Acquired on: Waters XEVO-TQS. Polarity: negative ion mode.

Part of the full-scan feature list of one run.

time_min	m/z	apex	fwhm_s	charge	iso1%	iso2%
7.51	227.175	1.2e7	10	-	-	-
7.51	226.982	1.1e7	16	-	-	-
7.51	156.287	5.3e6	41	-	-	-
7.51	805.310	4.4e6	22	-	-	-
7.55	804.926	5.9e6	29	-	-	-
7.55	226.470	5.8e6	96	-	-	-
7.55	255.285	5.7e6	57	-	-	-
7.55	827.972	4.2e6	16	-	-	-
7.58	803.581	2.7e7	96	-	-	-
7.58	803.709	2.3e7	100	-	-	-
7.58	742.572	9.9e6	57	-	-	-
7.58	742.700	7.4e6	45	-	-	-
7.58	801.789	4.9e6	14	-	-	-
7.61	742.828	8.5e6	24	-	-	-
7.61	804.862	7.8e6	45	-	-	-
7.61	765.363	7.2e6	41	-	-	-
7.61	248.177	6.0e6	16	-	-	-
7.61	765.491	5.7e6	53	-	-	-
7.65	326.487	1.9e7	8	-	-	-
7.65	180.749	1.5e7	75	-	-	-
7.65	224.677	1.0e7	110	-	-	-
7.65	224.613	1.0e7	88	-	-	-
7.65	255.605	7.0e6	59	-	-	-
7.68	253.556	2.6e7	12	-	-	-
7.68	742.124	7.6e6	59	-	-	-
7.68	765.555	6.6e6	31	-	-	-
7.71	247.601	1.1e7	63	-	-	-
7.71	742.892	5.0e6	33	-	-	-
7.75	722.406	9.1e6	8	-	-	-
7.75	743.020	6.1e6	16	-	-	-
7.75	249.650	5.4e6	10	-	-	-
7.75	212.575	5.2e6	37	-	-	-
7.78	715.172	2.3e7	69	-	-	-
7.78	178.508	2.1e7	82	-	-	-
7.78	715.684	1.6e7	61	-	-	-
7.78	739.947	9.8e6	33	-	-	-
7.78	804.734	9.1e6	55	-	-	-
7.78	742.060	8.8e6	47	-	-	-
7.78	716.260	6.9e6	24	-	-	-
7.78	741.932	5.5e6	41	-	-	-
7.82	714.852	3.0e7	37	-	-	-
7.82	715.108	2.8e7	39	-	-	-
7.82	713.955	2.8e7	63	-	-	-
7.82	714.916	2.8e7	41	-	-	-
7.82	715.300	2.6e7	39	-	-	-
7.82	714.980	2.4e7	43	-	-	-
7.82	715.492	2.4e7	27	-	-	-
7.82	715.620	2.2e7	33	-	-	-
7.82	715.428	2.2e7	39	-	-	-
7.82	713.892	2.1e7	43	-	-	-
7.82	180.813	1.6e7	77	-	-	-
7.82	715.812	1.3e7	35	-	-	-
7.82	740.907	1.1e7	31	-	-	-
7.82	741.164	1.0e7	33	-	-	-
7.82	224.805	9.5e6	96	-	-	-
7.82	716.004	9.4e6	29	-	-	-
7.82	741.484	8.9e6	31	-	-	-
7.82	716.324	8.7e6	18	-	-	-
7.82	716.452	8.5e6	14	-	-	-
7.82	716.196	7.8e6	27	-	-	-
7.82	741.228	7.8e6	24	-	-	-
7.82	224.357	7.6e6	22	-	-	-
7.82	742.636	7.3e6	51	-	-	-
7.82	225.125	7.0e6	84	-	-	-
7.82	765.683	6.4e6	45	-	-	-
7.85	715.236	3.2e7	27	-	-	-
7.85	714.788	2.9e7	43	-	-	-
7.85	715.044	2.5e7	43	-	-	-
7.85	715.364	1.9e7	43	-	-	-
7.85	715.748	1.3e7	41	-	-	-
7.85	180.493	1.2e7	71	-	-	-
7.85	247.793	1.1e7	59	-	-	-
7.85	715.940	1.0e7	33	-	-	-
7.85	716.132	1.0e7	29	-	-	-
7.85	741.292	9.2e6	27	-	-	-
7.85	716.068	8.8e6	27	-	-	-
7.85	741.676	6.4e6	16	-	-	-
7.85	181.261	5.9e6	27	-	-	-
7.85	226.406	5.7e6	59	-	-	-
7.85	249.842	5.5e6	24	-	-	-
7.88	715.556	2.1e7	33	-	-	-
7.88	180.621	1.4e7	65	-	-	-
7.88	181.069	1.4e7	75	-	-	-
7.88	834.374	7.3e6	10	-	-	-
7.88	741.548	6.9e6	22	-	-	-
7.88	249.714	6.7e6	24	-	-	-
7.88	834.246	5.7e6	16	-	-	-
7.92	715.876	1.2e7	37	-	-	-
7.92	178.316	1.0e7	67	-	-	-
7.92	212.767	9.8e6	49	-	-	-
7.92	741.996	8.1e6	45	-	-	-
7.95	181.133	1.2e7	55	-	-	-
7.95	740.972	9.7e6	14	-	-	-
7.95	212.895	9.0e6	55	-	-	-
7.95	213.215	7.2e6	73	-	-	-
7.95	834.566	6.0e6	8	-	-	-
7.99	178.636	2.6e7	80	-	-	-
7.99	180.877	1.4e7	69	-	-	-
7.99	742.252	9.6e6	47	-	-	-
8.02	212.959	8.7e6	51	-	-	-
8.02	212.831	8.1e6	47	-	-	-
8.02	213.151	7.8e6	69	-	-	-
8.05	178.828	2.8e7	80	-	-	-
8.05	180.941	1.6e7	63	-	-	-
8.09	178.956	2.7e7	80	-	-	-
8.09	178.892	2.6e7	80	-	-	-
8.09	179.020	2.5e7	84	-	-	-
8.09	178.764	2.5e7	92	-	-	-
8.09	311.632	2.3e7	6	-	-	-
8.09	178.572	2.2e7	82	-	-	-
8.09	179.084	2.2e7	80	-	-	-
8.09	297.354	2.1e7	12	-	-	-
8.09	296.777	2.0e7	10	-	-	-
8.09	178.444	2.0e7	77	-	-	-
8.09	181.005	1.8e7	61	-	-	-
8.09	135.410	1.8e7	14	-	-	-
8.09	180.685	1.7e7	67	-	-	-
8.09	178.380	1.7e7	75	-	-	-
8.09	136.371	1.7e7	12	-	-	-
8.09	806.270	1.4e7	12	-	-	-
8.09	247.729	1.4e7	65	-	-	-
8.09	179.212	1.4e7	77	-	-	-
8.09	180.429	1.3e7	63	-	-	-
8.09	247.857	1.3e7	45	-	-	-
8.09	180.557	1.2e7	84	-	-	-
8.09	247.921	1.2e7	61	-	-	-
8.09	247.537	1.2e7	47	-	-	-
8.09	312.017	1.2e7	20	-	-	-
8.09	247.665	1.1e7	61	-	-	-
8.09	247.985	1.0e7	55	-	-	-
8.09	806.590	9.9e6	10	-	-	-
8.12	178.700	2.5e7	90	-	-	-
8.12	179.148	1.9e7	77	-	-	-
8.12	157.504	1.8e7	92	-	-	-
8.12	155.326	1.6e7	33	-	-	-
8.12	156.223	1.5e7	27	-	-	-
8.12	157.376	1.3e7	84	-	-	-
8.16	155.711	3.2e7	51	-	-	-
8.16	155.583	3.0e7	73	-	-	-
8.16	155.775	2.9e7	53	-	-	-
8.16	155.647	2.9e7	69	-	-	-
8.16	155.903	2.9e7	82	-	-	-
8.16	155.967	2.8e7	96	-	-	-
8.16	155.518	2.7e7	55	-	-	-
8.16	158.016	2.6e7	69	-	-	-
8.16	156.095	2.5e7	84	-	-	-
8.16	157.888	2.5e7	73	-	-	-
8.16	157.824	2.4e7	73	-	-	-
8.16	157.952	2.4e7	75	-	-	-
8.16	157.696	2.4e7	73	-	-	-
8.16	155.454	2.4e7	45	-	-	-
8.16	157.760	2.3e7	82	-	-	-
8.16	155.390	2.0e7	49	-	-	-
8.16	158.080	2.0e7	88	-	-	-
8.16	158.144	2.0e7	75	-	-	-
8.16	156.159	2.0e7	77	-	-	-
8.16	157.440	1.9e7	71	-	-	-
8.16	158.208	1.4e7	53	-	-	-
8.16	806.462	1.1e7	14	-	-	-
8.16	213.023	1.0e7	27	-	-	-
8.16	806.334	8.9e6	10	-	-	-
8.19	825.220	3.3e7	12	-	-	-
8.19	825.348	3.3e7	12	-	-	-
8.19	823.939	3.1e7	10	-	-	-
8.19	825.091	3.0e7	12	-	-	-
8.19	825.668	2.3e7	12	-	-	-
8.19	825.796	2.2e7	10	-	-	-
8.19	806.206	9.2e6	16	-	-	-
8.22	800.381	3.3e7	14	-	-	-
8.22	800.317	3.3e7	14	-	-	-
8.22	800.252	3.2e7	12	-	-	-
8.22	800.445	3.2e7	12	-	-	-
8.22	825.028	3.1e7	12	-	-	-
8.22	800.701	3.0e7	10	-	-	-
8.22	736.938	3.0e7	14	-	-	-
8.22	736.810	3.0e7	14	-	-	-
8.22	737.130	2.9e7	12	-	-	-
8.22	800.189	2.9e7	12	-	-	-
8.22	825.476	2.9e7	12	-	-	-
8.22	736.874	2.9e7	12	-	-	-
8.22	825.412	2.9e7	12	-	-	-
8.22	737.194	2.8e7	16	-	-	-
8.22	800.573	2.8e7	14	-	-	-
8.22	800.509	2.7e7	31	-	-	-
8.22	800.637	2.7e7	14	-	-	-
8.22	735.914	2.6e7	10	-	-	-
8.22	825.540	2.6e7	12	-	-	-
8.22	737.258	2.6e7	12	-	-	-
8.22	800.060	2.5e7	12	-	-	-
8.22	737.514	2.5e7	12	-	-	-
8.22	737.451	2.5e7	10	-	-	-
8.22	825.604	2.5e7	12	-	-	-
8.22	737.386	2.5e7	8	-	-	-
8.22	737.322	2.4e7	12	-	-	-
8.22	800.125	2.4e7	12	-	-	-
8.22	801.341	2.3e7	16	-	-	-
8.22	737.578	2.3e7	10	-	-	-
8.22	801.149	2.1e7	10	-	-	-
8.22	800.893	2.1e7	16	-	-	-
8.22	825.732	2.0e7	12	-	-	-
8.22	737.707	2.0e7	10	-	-	-
8.22	737.643	2.0e7	8	-	-	-
8.22	801.085	2.0e7	29	-	-	-
8.22	800.829	1.9e7	16	-	-	-
8.22	801.021	1.9e7	31	-	-	-
8.22	801.213	1.9e7	29	-	-	-
8.22	801.277	1.7e7	29	-	-	-
8.22	801.853	1.7e7	45	-	-	-
8.22	800.957	1.7e7	8	-	-	-
8.22	823.875	1.6e7	8	-	-	-
8.22	801.405	1.6e7	10	-	-	-
8.22	801.469	1.6e7	27	-	-	-
8.22	801.597	1.6e7	12	-	-	-
8.22	737.771	1.4e7	8	-	-	-
8.22	737.899	1.4e7	22	-	-	-
8.22	737.835	1.4e7	10	-	-	-
8.26	475.477	3.2e7	14	-	-	-
8.26	474.901	3.1e7	14	-	-	-
8.26	474.837	2.7e7	12	-	-	-
8.26	475.605	2.6e7	6	-	-	-
8.26	825.860	2.1e7	14	-	-	-
8.26	828.997	2.0e7	29	-	-	-
8.26	800.765	1.9e7	14	-	-	-
8.26	830.021	1.5e7	24	-	-	-
8.26	801.789	1.1e7	12	-	-	-
8.29	828.036	3.2e7	22	-	-	-
8.29	827.460	3.2e7	10	-	-	-
8.29	827.972	2.9e7	20	-	-	-
8.29	827.588	2.9e7	8	-	-	-
8.29	828.805	2.8e7	24	-	-	-
8.29	829.253	2.7e7	24	-	-	-
8.29	827.908	2.7e7	10	-	-	-
8.29	740.331	2.6e7	27	-	-	-
8.29	740.395	2.6e7	27	-	-	-
8.29	829.381	2.6e7	29	-	-	-
8.29	825.924	2.5e7	14	-	-	-
8.29	827.716	2.5e7	8	-	-	-
8.29	828.933	2.5e7	16	-	-	-
8.29	827.652	2.4e7	8	-	-	-
8.29	740.139	2.4e7	29	-	-	-
8.29	829.189	2.4e7	27	-	-	-
8.29	829.125	2.3e7	37	-	-	-
8.29	829.317	2.3e7	29	-	-	-
8.29	740.267	2.3e7	33	-	-	-
8.29	740.523	2.3e7	24	-	-	-
8.29	828.869	2.2e7	29	-	-	-
8.29	829.573	2.2e7	29	-	-	-
8.29	829.061	2.2e7	29	-	-	-
8.29	829.509	2.2e7	24	-	-	-
8.29	803.838	2.0e7	86	-	-	-
8.29	827.780	2.0e7	8	-	-	-
8.29	830.149	1.8e7	39	-	-	-
8.29	829.637	1.7e7	31	-	-	-
8.29	829.765	1.7e7	22	-	-	-
8.29	829.701	1.6e7	31	-	-	-
8.29	740.779	1.6e7	29	-	-	-
8.29	830.085	1.5e7	14	-	-	-
8.29	741.099	1.4e7	27	-	-	-
8.29	829.829	1.4e7	27	-	-	-
8.29	804.670	1.3e7	37	-	-	-
8.29	741.164	1.3e7	12	-	-	-
8.29	830.789	1.3e7	14	-	-	-
8.29	829.893	1.3e7	22	-	-	-
8.29	740.843	1.3e7	29	-	-	-
8.29	741.420	1.3e7	12	-	-	-
8.29	834.374	1.3e7	12	-	-	-
8.29	829.957	1.3e7	29	-	-	-
8.29	804.734	1.1e7	14	-	-	-
8.29	168.390	1.1e7	45	-	-	-
8.29	834.182	1.0e7	29	-	-	-
8.33	155.839	3.1e7	73	-	-	-
8.33	740.203	2.7e7	24	-	-	-
8.33	740.459	2.5e7	29	-	-	-
8.33	156.031	2.5e7	96	-	-	-
8.33	740.651	2.2e7	27	-	-	-
8.33	829.445	2.1e7	35	-	-	-
8.33	740.587	2.1e7	27	-	-	-
8.33	818.434	2.0e7	10	-	-	-
8.33	740.011	2.0e7	33	-	-	-
8.33	157.568	1.9e7	77	-	-	-
8.33	818.242	1.8e7	12	-	-	-
8.33	818.626	1.8e7	10	-	-	-
8.33	818.498	1.7e7	10	-	-	-
8.33	740.715	1.7e7	27	-	-	-
8.33	818.562	1.5e7	12	-	-	-
8.33	740.907	1.5e7	16	-	-	-
8.33	740.972	1.4e7	20	-	-	-
8.33	830.725	1.4e7	29	-	-	-
8.33	741.036	1.3e7	35	-	-	-
8.33	742.252	1.3e7	10	-	-	-
8.33	742.508	1.3e7	22	-	-	-
8.33	752.495	1.2e7	10	-	-	-
8.33	742.316	1.1e7	24	-	-	-
8.33	834.310	1.1e7	29	-	-	-
8.33	742.444	1.0e7	59	-	-	-
8.36	740.075	1.7e7	35	-	-	-
8.36	739.947	1.4e7	22	-	-	-
8.39	849.802	3.2e7	18	-	-	-
8.39	738.539	2.0e7	24	-	-	-
8.50	135.410	2.6e7	51	-	-	-
8.50	738.347	2.5e7	20	-	-	-
8.50	738.475	2.5e7	27	-	-	-
8.50	738.155	2.5e7	29	-	-	-
8.50	738.283	2.5e7	33	-	-	-
8.50	136.371	2.2e7	45	-	-	-
8.50	792.955	2.1e7	14	-	-	-
8.50	792.890	2.1e7	14	-	-	-
8.50	296.649	2.1e7	45	-	-	-
8.50	738.091	2.0e7	27	-	-	-
8.50	738.731	1.9e7	18	-	-	-
8.50	793.082	1.9e7	12	-	-	-
8.50	793.275	1.6e7	12	-	-	-
8.50	793.467	1.6e7	12	-	-	-
8.50	793.531	1.5e7	10	-	-	-
8.50	793.339	1.5e7	14	-	-	-
8.50	738.795	1.4e7	18	-	-	-
8.50	738.923	1.4e7	16	-	-	-
8.50	739.371	1.2e7	14	-	-	-
8.50	739.499	1.1e7	12	-	-	-
8.53	789.754	2.6e7	31	-	-	-
8.53	792.826	2.6e7	14	-	-	-
8.53	738.667	2.5e7	24	-	-	-
8.53	738.219	2.2e7	31	-	-	-
8.53	793.018	1.9e7	12	-	-	-
8.53	737.963	1.8e7	27	-	-	-
8.53	793.147	1.8e7	14	-	-	-
8.53	793.211	1.7e7	14	-	-	-
8.53	793.403	1.4e7	8	-	-	-
8.53	340.382	1.4e7	29	-	-	-
8.53	840.392	1.1e7	12	-	-	-
8.53	800.957	1.1e7	12	-	-	-
8.56	801.405	1.4e7	12	-	-	-
8.60	799.996	1.2e7	12	-	-	-
8.60	158.208	9.6e6	16	-	-	-
8.63	326.039	2.4e7	41	-	-	-
8.63	157.632	2.2e7	73	-	-	-
8.63	701.600	1.6e7	10	-	-	-
8.63	701.664	1.4e7	8	-	-	-
8.63	310.544	1.3e7	18	-	-	-
8.63	701.280	1.3e7	12	-	-	-
8.63	155.326	1.1e7	16	-	-	-
8.63	326.807	9.3e6	10	-	-	-
8.67	338.717	3.3e7	45	-	-	-
8.67	296.906	3.2e7	45	-	-	-
8.67	296.841	2.9e7	43	-	-	-
8.67	297.226	2.9e7	45	-	-	-
8.67	325.719	2.7e7	43	-	-	-
8.67	296.777	2.7e7	47	-	-	-
8.67	325.783	2.4e7	43	-	-	-
8.67	338.653	2.3e7	45	-	-	-
8.67	325.847	2.3e7	43	-	-	-
8.67	296.713	2.2e7	47	-	-	-
8.67	312.209	1.8e7	49	-	-	-
8.67	816.641	1.8e7	22	-	-	-
8.67	816.449	1.8e7	31	-	-	-
8.67	312.081	1.8e7	41	-	-	-
8.67	816.577	1.8e7	22	-	-	-
8.67	816.321	1.7e7	27	-	-	-
8.67	701.344	1.7e7	10	-	-	-
8.67	701.408	1.7e7	14	-	-	-
8.67	701.536	1.7e7	10	-	-	-
8.67	817.281	1.6e7	18	-	-	-
8.67	701.472	1.6e7	12	-	-	-
8.67	816.257	1.5e7	20	-	-	-
8.67	816.705	1.4e7	16	-	-	-
8.67	340.254	1.4e7	29	-	-	-
8.67	701.088	1.4e7	8	-	-	-
8.67	340.061	1.4e7	14	-	-	-
8.67	816.001	1.3e7	16	-	-	-
8.67	297.546	1.2e7	41	-	-	-
8.67	701.152	1.2e7	8	-	-	-
8.67	701.024	1.2e7	8	-	-	-
8.67	817.153	1.2e7	12	-	-	-
8.67	340.189	1.1e7	22	-	-	-
8.67	816.769	1.1e7	14	-	-	-
8.67	817.473	1.1e7	10	-	-	-
8.67	816.961	1.0e7	12	-	-	-
8.70	339.549	3.2e7	45	-	-	-
8.70	789.561	3.2e7	29	-	-	-
8.70	297.098	3.2e7	45	-	-	-
8.70	297.290	2.8e7	49	-	-	-
8.70	326.295	2.2e7	43	-	-	-
8.70	325.911	2.2e7	41	-	-	-
8.70	324.566	2.1e7	41	-	-	-
8.70	325.975	2.1e7	43	-	-	-
8.70	326.423	2.0e7	43	-	-	-
8.70	816.385	1.9e7	29	-	-	-
8.70	297.482	1.9e7	43	-	-	-
8.70	816.513	1.7e7	29	-	-	-
8.70	727.912	1.6e7	8	-	-	-
8.70	326.487	1.6e7	43	-	-	-
8.70	816.193	1.4e7	20	-	-	-
8.70	312.529	1.4e7	20	-	-	-
8.70	312.465	1.3e7	37	-	-	-
8.70	61.443	1.2e7	12	-	-	-
8.70	765.683	1.1e7	20	-	-	-
8.70	817.409	1.1e7	14	-	-	-
8.70	765.747	1.1e7	16	-	-	-
8.73	789.625	3.2e7	20	-	-	-
8.73	297.034	3.2e7	45	-	-	-
